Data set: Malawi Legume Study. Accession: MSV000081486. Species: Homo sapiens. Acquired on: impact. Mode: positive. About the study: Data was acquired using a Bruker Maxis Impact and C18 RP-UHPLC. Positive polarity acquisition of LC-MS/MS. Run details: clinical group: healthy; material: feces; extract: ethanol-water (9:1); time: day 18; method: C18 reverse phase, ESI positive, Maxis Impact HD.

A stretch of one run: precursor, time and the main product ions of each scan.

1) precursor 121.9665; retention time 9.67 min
strong (>30%): 121.9663
weak (<5%): 91.9650 95.0516 103.9550

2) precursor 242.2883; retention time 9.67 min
strong (>30%): 85.1006 90.9797 107.9674 182.8889 184.8899

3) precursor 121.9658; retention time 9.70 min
strong (>30%): 121.9658
medium (5-30%): 82.0707 103.9519 106.0686 119.0130

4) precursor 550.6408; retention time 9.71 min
strong (>30%): 216.9241 226.9513 298.3459
medium (5-30%): 80.9490 120.9881 140.0689 158.9622 165.1974 182.0316 186.9883 220.9262 238.9102 243.9424 259.0235 281.0276 296.3278 326.0713 364.9877 526.0591 535.4589 548.3066 548.6141

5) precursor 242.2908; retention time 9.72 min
strong (>30%): 85.1044 133.0821 163.1471 174.0137 175.0338 179.1410 192.8663 217.1199

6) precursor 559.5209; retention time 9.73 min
strong (>30%): 158.9647 226.9491 559.5142
medium (5-30%): 82.9423 90.9750 141.0892 177.1194 196.1646 216.9183 222.9386 223.1030 244.9642 252.8829 264.9612 282.0048 284.8206 286.9846 354.8913 420.8742 513.1448 557.3155 557.4863

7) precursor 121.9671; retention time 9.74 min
strong (>30%): 121.9661
weak (<5%): 93.0574

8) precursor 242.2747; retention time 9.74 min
strong (>30%): 85.1023 90.9701 107.9660 130.9637 133.9743 201.1190

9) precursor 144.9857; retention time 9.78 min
strong (>30%): 121.9658
medium (5-30%): 131.9622 144.9827
weak (<5%): 123.9653

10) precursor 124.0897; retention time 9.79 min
strong (>30%): 124.0870
weak (<5%): 83.0622 84.0658 100.9089 107.0586

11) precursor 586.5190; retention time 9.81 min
strong (>30%): 90.9777 216.9264 226.9531 531.4636 586.5253
medium (5-30%): 97.0637 141.0686 150.8193 161.1362 203.1890 222.9735 242.2852 244.9803 249.9062 280.1783 284.8181 297.0438 308.2857 383.1744 414.9199 459.2169 584.5576

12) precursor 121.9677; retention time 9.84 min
strong (>30%): 121.9668 122.0963
medium (5-30%): 122.0760

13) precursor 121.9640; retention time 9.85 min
strong (>30%): 121.9675
weak (<5%): 80.9381

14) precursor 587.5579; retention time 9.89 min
strong (>30%): 188.9053 216.7925 226.9489 268.8841 269.0323 284.7905 352.8977 382.8450 383.1809 434.9691 465.1736 548.0184 554.3867 585.3762
medium (5-30%): 87.9751 152.9572 177.0482 225.0349 250.0238 420.9537 581.6537 585.4438

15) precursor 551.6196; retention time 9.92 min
strong (>30%): 298.3438
medium (5-30%): 90.9754 123.0377 148.0086 200.9543 216.9159 226.9471 248.9263 276.8851 276.9504 296.3310 299.3505 317.0157 415.1954 459.2535 479.7073 482.1142 485.2707 524.3489 535.0890 548.4993 549.6074

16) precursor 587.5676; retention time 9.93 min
strong (>30%): 148.9345 175.0331 178.1147 196.0699 208.8990 216.9163 218.9240 226.9520 268.0722 271.1487 279.9773 284.8136 354.9063 354.9742 368.9530 369.0834 399.2271 418.8775 418.9896 510.0263 580.9892 585.3936

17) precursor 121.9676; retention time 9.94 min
strong (>30%): 95.0593 107.0529

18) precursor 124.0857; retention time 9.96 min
strong (>30%): 124.0867
weak (<5%): 83.0624 121.9701

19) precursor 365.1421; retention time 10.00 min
strong (>30%): 90.9759 158.9635 226.9510
medium (5-30%): 92.9801 121.0665 154.0924 159.9705 184.8904 227.9540 232.0551 265.0850 289.0861 289.1279 294.8618 294.9586 295.1193 312.3105 319.1177 363.1844 363.2108 363.2819

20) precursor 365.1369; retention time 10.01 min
strong (>30%): 90.9767 158.9625 226.9484 365.1363
medium (5-30%): 138.0701 147.1189 158.9432 160.9675 226.8977 227.9557 252.8719 363.2104
weak (<5%): 119.0858 133.1023 165.0697 172.9762 184.8865 197.9709 232.0708 251.0945 307.1571 320.8727

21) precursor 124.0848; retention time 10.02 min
strong (>30%): 124.0871
weak (<5%): 83.0609 84.0601

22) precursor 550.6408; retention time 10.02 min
strong (>30%): 298.3473 299.3543
medium (5-30%): 90.9769 175.9559 195.9560 216.9301 218.9212 220.8922 249.1088 296.3306 323.9951 341.1136 366.0053 407.9561 420.9970 422.2740 489.2332 505.0136 506.9248 547.3469 547.4257 549.0352

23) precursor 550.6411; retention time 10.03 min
strong (>30%): 90.9776 298.3473
medium (5-30%): 140.9747 158.9680 172.0973 200.9564 216.9222 226.9587 243.9553 245.9536 266.8018 269.3069 311.9638 335.1484 346.1784 417.1128 435.2437 446.1303 505.2501 530.8711 547.3870 547.5742

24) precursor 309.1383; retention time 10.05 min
strong (>30%): 176.0670 241.0370 250.1031 263.9988

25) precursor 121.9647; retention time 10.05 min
strong (>30%): 121.9662
medium (5-30%): 121.9335 122.0696 122.0996

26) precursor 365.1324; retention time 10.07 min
strong (>30%): 90.9776 158.9654 226.9513 365.1352
medium (5-30%): 91.9817 162.9923 227.9482 295.9075 298.9679 322.9724 363.1247 363.1881
weak (<5%): 158.9281 163.0319 165.0253 231.1076 263.1906 277.1764 363.2365

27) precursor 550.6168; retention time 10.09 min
strong (>30%): 298.3470 299.3466
medium (5-30%): 82.9447 107.9669 159.0088 226.9447 290.9572 295.8922 344.8235 345.2372 347.0079 350.7868 368.9900 380.9970 401.1768 416.6882 417.8313 481.2030 484.3238 508.9363 510.9677 543.0699

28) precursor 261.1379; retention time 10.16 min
strong (>30%): 90.9771 92.9814 125.0300 147.9869 216.1406 243.8986
medium (5-30%): 93.9829 127.0740 162.0993 184.8858 187.0121 192.9029 193.0334

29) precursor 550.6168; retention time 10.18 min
strong (>30%): 226.9549 243.9370 298.3476
medium (5-30%): 96.0845 152.0122 158.9671 177.0817 201.9554 213.0116 216.9220 279.0641 299.3515 317.8752 337.6942 346.2382 352.8819 381.3540 386.0673 393.9801 437.2644 547.8482 548.9963

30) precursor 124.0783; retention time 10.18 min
strong (>30%): 80.0495 83.0597 84.0569 107.0543

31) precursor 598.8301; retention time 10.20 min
strong (>30%): 158.9643 226.9491 362.9270
medium (5-30%): 90.9784 148.0126 164.9400 200.9583 224.0341 256.9693 294.9380 337.1069 404.9104 430.9094 430.9506 452.8051 461.0623 467.1884 532.9631 555.0040 594.9821 596.5862 596.8911

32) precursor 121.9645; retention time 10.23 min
strong (>30%): 121.9672
medium (5-30%): 95.0627

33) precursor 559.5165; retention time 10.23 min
strong (>30%): 226.9506 559.5170
medium (5-30%): 80.9500 90.9772 119.9737 120.9912 158.9655 218.8866 228.9250 253.8604 353.8080 353.8894 420.8842 422.9677
weak (<5%): 113.9729 200.9518 216.8843 259.0231 317.8735 425.0027 513.4135 529.7351

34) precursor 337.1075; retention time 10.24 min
strong (>30%): 337.1056
medium (5-30%): 135.0031
weak (<5%): 174.9887 193.1982 202.0891 204.0308 236.1157 242.0965 268.9650 269.8651 270.9477 270.9697 292.0247 322.1870 335.2546 335.3096

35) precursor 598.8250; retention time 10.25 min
strong (>30%): 158.9649 226.9511 362.9249 430.9177
medium (5-30%): 90.9761 200.9554 218.9586 226.9111 243.0180 256.9635 256.9852 258.8841 288.6930 294.8873 294.9383 326.9515 362.3743 399.9371 416.9302 459.9312 528.9924 595.3828

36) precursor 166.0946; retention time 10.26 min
strong (>30%): 124.0859
medium (5-30%): 83.0585 84.0455 123.0770 125.0705

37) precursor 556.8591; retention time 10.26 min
strong (>30%): 80.9484 90.9810 158.9675 216.9221 217.0517 226.9536 292.9077 300.3552 340.9800 349.1771 350.9955 352.8994 353.0589 361.2068 362.9322 369.1790 400.9591 418.9283 432.8588 433.2661 474.9843 554.4008

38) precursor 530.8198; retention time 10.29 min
strong (>30%): 90.9780 158.9619 226.9503
medium (5-30%): 227.9563 258.9632 268.9633 326.9464 362.9207 465.9650
weak (<5%): 104.0034 140.0681 158.9879 226.8826 258.9962 398.9839 482.9782 512.3568

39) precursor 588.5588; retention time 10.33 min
strong (>30%): 216.9206 218.9194 226.9478 588.5575
medium (5-30%): 101.0694 148.0062 204.0298 252.8586 252.8749 260.0983 264.9932 284.9793 294.9335 313.1379 324.8734 331.9393 343.7016 352.9105 526.9799 565.9011 585.3885 586.5049

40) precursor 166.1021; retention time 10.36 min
strong (>30%): 124.0865
medium (5-30%): 95.0483 109.0795 125.0905 126.0845 148.0860 149.0733

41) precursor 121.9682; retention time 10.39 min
strong (>30%): 121.9657
medium (5-30%): 82.0655

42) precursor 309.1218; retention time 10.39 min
strong (>30%): 80.9493 107.9651 158.9644 175.0285 184.1135 226.9508 240.9676 243.0898 247.1226 258.9695 263.1931 291.1663 291.2209 307.1815

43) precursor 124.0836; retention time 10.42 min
strong (>30%): 124.0863
weak (<5%): 83.0578

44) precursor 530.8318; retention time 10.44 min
strong (>30%): 226.9503
medium (5-30%): 90.9760 120.9795 158.9638 195.9690 227.9555 256.9561 362.9249 474.9039
weak (<5%): 190.9729 200.9556 212.9957 235.9517 257.0009 258.9444 259.0428 286.9890 293.0745 331.1256 349.0018 396.9829 496.8031

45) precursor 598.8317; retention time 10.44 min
strong (>30%): 158.9638 226.9502 362.9287
medium (5-30%): 90.9753 148.0043 159.9664 162.9939 217.9436 227.9522 235.1335 263.9606 283.2896 292.8624 294.9407 345.2278 363.0520 368.9530 396.2141 430.9128 461.8763 552.3038 595.3146

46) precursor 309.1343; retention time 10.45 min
strong (>30%): 90.9803 109.0979 150.0878 158.9704 169.0709 170.9916 171.0071 174.0141 181.0730 195.0220 237.1101 239.0246 240.9527 243.9368 266.0696 292.2187 293.1406

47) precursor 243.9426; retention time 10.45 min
strong (>30%): 242.2837
medium (5-30%): 85.1000 90.9770 107.9663 144.0639 175.0316 175.9597 186.0972 198.9927 217.1198
weak (<5%): 161.9680 184.9833

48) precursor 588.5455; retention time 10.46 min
strong (>30%): 588.5489
medium (5-30%): 90.9770 175.0316 207.0167 216.9410 226.9524 246.8514 349.9914 352.8958 383.0935 386.9759 388.8396 404.9184 408.1938 421.8883 430.9424 453.1941 454.9862 544.9631 548.0097 585.5209 586.9177

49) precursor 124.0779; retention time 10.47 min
strong (>30%): 83.0612 84.0467 97.0766 98.0969

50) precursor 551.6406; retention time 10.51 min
strong (>30%): 298.3506 551.6326
medium (5-30%): 90.9759 158.9624 296.3365 549.5495
weak (<5%): 139.9863 170.9661 218.0372 226.9487 263.1539 272.9873 273.1795 276.9446 368.9337 369.9135 401.7784 482.9611 483.1049 504.9585 505.2440 548.6213

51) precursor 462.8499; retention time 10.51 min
strong (>30%): 90.9769 158.9647 226.9509
medium (5-30%): 120.9882 136.0067 148.0177 159.9671 223.1624 226.9032 235.9603 239.9837 261.0745 294.9388 300.8981 324.8905 328.9704 383.1630 393.0112 393.9023 394.8909 395.1864 461.3120
